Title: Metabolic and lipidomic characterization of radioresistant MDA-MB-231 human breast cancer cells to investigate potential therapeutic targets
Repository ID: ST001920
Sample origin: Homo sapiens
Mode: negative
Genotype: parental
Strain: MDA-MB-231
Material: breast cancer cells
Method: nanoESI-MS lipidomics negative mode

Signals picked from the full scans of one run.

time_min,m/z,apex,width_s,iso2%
0.98,777.5,2.2e3,8,-
0.98,751.5,2.1e3,5,-
0.99,790.4,4.3e3,4,-
0.99,580.3,4.3e3,10,-
0.99,805.8,3.4e3,3,-
0.99,1085.6,2.4e3,3,-
0.99,640.4,2.1e3,1,-
0.99,552.2,3.8e3,9,-
0.99,508.7,3.5e3,2,-
0.99,606.3,3.4e3,9,-
0.99,1068.4,3.4e3,4,-
0.99,1066.6,3.3e3,11,-
0.99,630.4,2.8e3,9,-
0.99,1042.6,2.7e3,13,-
0.99,601.3,2.5e3,4,-
0.99,758.0,4.0e3,6,-
0.99,550.3,3.7e3,2,-
0.99,600.1,3.3e3,9,-
0.99,776.5,3.0e3,9,-
0.99,889.6,3.0e3,3,-
0.99,1038.5,2.7e3,4,-
0.99,644.1,2.2e3,6,-
0.99,539.1,5.1e3,4,-
0.99,591.3,3.1e3,5,-
0.99,557.5,3.1e3,3,-
0.99,835.9,2.9e3,1,-
0.99,811.3,2.6e3,7,-
0.99,626.1,2.5e3,7,-
0.99,1012.7,2.5e3,2,-
0.99,619.1,2.3e3,1,-
0.99,1041.7,3.0e3,8,-
0.99,766.7,2.8e3,1,-
0.99,1065.2,2.8e3,19,-
0.99,548.9,2.5e3,2,-
0.99,804.4,2.3e3,5,-
0.99,1038.9,2.1e3,2,-
0.99,773.5,2.0e3,3,-
1.00,589.9,3.2e3,2,-
1.00,625.0,2.3e3,9,-
1.00,627.2,2.2e3,3,-
1.00,1063.8,2.1e3,3,-
1.00,594.9,5.0e3,4,-
1.00,576.1,4.0e3,8,-
1.00,836.6,3.6e3,3,-
1.00,613.8,3.1e3,1,-
1.00,862.6,2.5e3,7,-
1.00,1060.6,2.4e3,4,-
1.00,745.5,2.4e3,4,-
1.00,636.0,2.1e3,13,-
1.00,1090.7,2.1e3,2,-
1.00,748.7,4.2e3,6,-
1.00,750.6,3.1e3,4,-
1.00,1067.6,3.0e3,13,-
1.00,598.5,2.7e3,4,-
1.00,791.5,2.6e3,4,-
1.00,553.1,2.4e3,14,-
1.00,807.2,5.3e3,16,-
1.00,511.3,4.8e3,2,-
1.00,618.1,3.4e3,11,-
1.00,510.3,3.1e3,5,-
1.00,631.9,2.6e3,8,-
1.00,812.4,2.6e3,11,-
1.00,764.7,2.6e3,3,-
1.00,750.5,2.4e3,2,-
1.00,831.8,2.4e3,3,-
1.00,600.5,2.3e3,2,-
1.00,886.6,5.3e3,7,-
1.00,719.6,3.1e3,4,-
1.00,832.3,2.9e3,6,-
1.00,832.4,2.8e3,14,-
1.00,1038.8,2.6e3,9,-
1.00,783.3,2.6e3,2,-
1.00,838.4,2.4e3,8,-
1.00,1065.4,2.3e3,2,-
1.00,648.4,2.2e3,4,-
1.00,834.9,2.1e3,1,-
1.00,773.8,2.0e3,2,-
1.01,612.0,5.0e3,6,-
1.01,582.8,5.0e3,4,-
1.01,512.0,2.9e3,6,-
1.01,721.5,2.4e3,3,-
1.01,1034.4,2.0e3,4,-
1.01,746.6,3.1e3,1,-
1.01,890.7,2.0e3,2,-
1.01,657.0,2.0e3,1,-
1.01,509.3,5.1e3,2,-
1.01,609.9,4.9e3,5,-
1.01,607.5,3.8e3,11,-
1.01,508.2,2.1e3,3,-
1.01,865.7,2.1e3,2,-
1.01,749.8,2.0e3,2,-
1.01,693.5,2.0e3,2,-
1.01,861.6,4.5e3,5,-
1.01,819.3,3.1e3,2,-
1.01,591.4,2.7e3,1,-
1.01,640.3,2.6e3,4,-
1.01,621.2,2.5e3,3,-
1.01,764.5,2.4e3,6,-
1.01,845.4,2.2e3,8,-
1.02,511.1,5.1e3,11,-
